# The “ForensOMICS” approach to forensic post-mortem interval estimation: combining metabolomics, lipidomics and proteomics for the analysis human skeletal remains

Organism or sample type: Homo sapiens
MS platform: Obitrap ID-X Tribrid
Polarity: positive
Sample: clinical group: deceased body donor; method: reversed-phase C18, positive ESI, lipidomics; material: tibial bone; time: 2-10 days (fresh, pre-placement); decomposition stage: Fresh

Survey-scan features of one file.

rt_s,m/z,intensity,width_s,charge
226,813.626,6.4e5,13,-
226,605.423,6.2e5,5,-
226,985.731,6.1e5,9,-
228,784.592,6.4e5,11,1
228,672.490,1.1e6,10,-
228,691.511,1.0e6,10,-
228,972.769,9.1e5,7,1
228,705.527,8.5e5,9,-
228,667.533,5.9e5,13,-
229,440.327,6.7e5,5,-
229,977.726,2.3e6,8,1
229,371.316,2.0e6,6,1
230,815.564,1.3e6,8,1
230,998.784,8.0e5,9,1
230,733.546,7.7e5,4,-
230,393.298,6.3e5,5,-
230,999.708,6.0e5,8,1
231,728.588,2.8e6,6,1
231,671.486,2.4e6,10,-
231,819.594,1.6e6,12,1
231,776.576,1.2e6,11,-
231,798.562,1.2e6,8,-
231,443.335,8.1e5,9,-
231,399.309,7.2e5,5,-
231,455.371,7.0e5,7,-
231,789.548,6.7e5,11,-
232,551.392,1.8e6,7,1
233,815.642,6.3e5,9,-
233,996.769,6.3e5,15,1
234,823.657,2.2e6,4,1
234,810.608,1.4e6,9,1
234,669.470,5.8e5,9,1
235,684.562,2.7e6,5,1
235,367.337,2.6e6,6,1
235,1003.741,2.2e6,8,1
235,772.548,1.9e6,5,1
235,427.282,1.7e6,6,1
235,405.301,1.5e6,14,-
235,843.587,1.5e6,5,-
235,814.639,1.5e6,9,-
235,647.485,1.4e6,11,1
235,673.500,1.3e6,15,1
235,642.530,1.3e6,5,1
235,845.610,1.3e6,10,1
235,838.639,1.3e6,9,1
235,656.509,1.3e6,10,-
235,812.623,1.0e6,14,-
235,433.389,1.0e6,6,-
235,794.531,9.9e5,6,1
235,423.324,7.4e5,3,-
235,836.624,7.1e5,7,1
235,828.618,6.9e5,9,1
235,450.416,6.9e5,7,1
235,643.406,6.8e5,5,-
235,675.517,6.7e5,6,1
235,830.633,6.4e5,12,1
235,975.711,6.3e5,12,-
235,840.654,1.9e6,8,1
235,1001.725,6.5e5,12,-
235,887.614,6.4e5,12,-
235,508.326,6.1e5,5,-
236,401.342,1.1e6,3,-
236,689.520,7.3e5,3,-
236,670.561,1.1e6,8,-
238,868.686,6.6e5,6,-
239,451.362,6.0e5,12,-
240,696.577,1.9e6,8,1
243,450.358,2.1e6,11,-
243,710.556,1.9e6,9,-
243,508.457,1.7e6,7,1
243,684.540,1.6e6,9,1
243,901.625,1.4e6,3,-
243,534.371,1.0e6,5,1
243,858.602,1.0e6,3,-
243,513.417,8.6e5,2,-
243,793.064,8.5e5,3,-
243,822.573,8.4e5,3,-
243,661.465,7.9e5,3,-
243,775.485,6.7e5,2,-
243,757.036,6.4e5,3,-
243,510.437,6.3e5,5,-
243,629.469,5.7e5,5,-
245,879.611,1.7e6,2,-
245,756.534,1.6e6,2,-
245,993.747,1.2e6,2,-
245,592.754,1.2e6,27,-
245,1096.792,1.1e6,2,-
245,920.687,1.1e6,2,1
245,923.637,9.9e5,2,-
245,466.535,9.4e5,4,-
245,1125.826,9.4e5,2,-
245,711.560,8.6e5,13,-
245,752.589,8.3e5,2,1
245,422.385,8.2e5,5,-
245,1140.818,8.1e5,2,-
245,1169.852,7.9e5,2,-
245,902.628,7.8e5,2,-
245,888.111,7.6e5,5,-
245,687.480,7.4e5,10,-
245,682.526,6.9e5,18,-
245,466.410,6.6e5,2,-
245,731.960,6.3e5,5,-
248,965.715,6.1e5,7,-
249,596.510,2.0e6,6,1
249,776.576,1.1e6,14,-
249,1037.774,8.8e5,4,1
249,1184.844,7.3e5,4,-
253,566.499,9.7e5,8,1
253,519.043,9.2e5,6,3
253,728.589,7.0e5,3,-
253,549.062,6.4e5,3,-
253,731.458,5.9e5,3,-
256,776.232,6.3e5,5,1
257,552.484,1.9e6,6,1
257,879.612,1.3e6,3,1
257,844.085,1.0e6,6,-
257,1168.850,9.2e5,3,-
257,771.051,7.5e5,19,-
257,1052.766,7.2e5,2,-
257,673.529,6.4e5,6,-
257,989.681,5.9e5,3,2
257,1080.797,1.1e6,7,1
257,1096.792,7.0e5,3,-
257,774.563,6.6e5,10,-
260,861.612,2.8e6,15,-
260,421.323,2.7e6,21,1
260,668.482,1.3e6,19,-
260,902.126,1.2e6,2,2
260,854.648,1.2e6,2,1
260,651.122,8.9e5,7,-
260,1052.764,8.0e5,2,-
260,624.541,6.8e5,5,-
260,1184.846,6.0e5,2,-
260,443.304,1.2e6,25,-
260,491.876,5.7e5,24,-
265,1169.852,8.1e5,2,1
265,1037.774,7.3e5,2,-
265,1184.844,5.9e5,5,-
266,508.457,9.4e5,7,-
269,589.483,8.9e5,9,1
270,457.272,2.2e6,16,1
270,644.494,1.6e6,4,-
270,642.530,1.6e6,9,1
270,1080.797,1.5e6,3,-
270,1124.823,1.4e6,3,1
270,1168.850,1.2e6,3,1
270,854.648,1.1e6,3,-
270,659.513,1.0e6,3,-
270,945.655,9.7e5,3,2
270,776.573,9.6e5,3,-
270,949.721,9.5e5,3,-
270,540.447,9.3e5,3,-
270,772.614,9.3e5,3,-
270,1037.775,7.9e5,3,1
270,584.473,7.2e5,3,-
270,643.406,6.9e5,4,-
270,744.584,6.7e5,3,-
270,1140.819,6.7e5,3,-
270,888.111,6.6e5,3,-
270,684.562,6.6e5,3,1
270,510.437,6.5e5,3,-
270,670.559,6.2e5,16,-
270,656.531,5.9e5,3,-
270,601.471,5.6e5,3,-
275,835.586,2.7e6,3,-
275,535.902,1.7e6,3,-
275,675.676,1.6e6,3,1
275,607.095,1.4e6,3,-
275,621.770,1.4e6,2,-
275,602.443,1.3e6,2,-
275,822.072,1.3e6,3,-
275,519.043,1.2e6,5,-
275,554.060,1.2e6,2,3
275,666.531,1.2e6,23,1
275,388.255,1.1e6,3,-
275,923.641,1.0e6,3,1
275,571.461,9.8e5,3,-
275,688.521,9.4e5,12,-
275,865.596,8.8e5,3,2
275,605.478,8.6e5,11,1
275,492.405,8.3e5,4,1
275,360.324,7.5e5,3,-
275,523.002,7.2e5,2,-
275,640.514,7.1e5,7,-
275,621.393,7.0e5,4,-
275,834.614,6.8e5,3,-
275,378.359,6.8e5,2,-
275,452.395,6.7e5,3,-
275,493.651,6.6e5,2,-
275,887.609,6.5e5,6,-
275,647.485,6.5e5,12,-
275,363.311,6.4e5,3,-
275,422.385,6.4e5,2,-
275,666.132,6.3e5,2,-
275,612.427,6.3e5,4,-
275,797.498,6.0e5,2,-
275,510.034,5.7e5,5,-
277,924.142,1.1e6,7,1
277,464.431,7.6e5,5,-
277,880.615,6.7e5,7,1
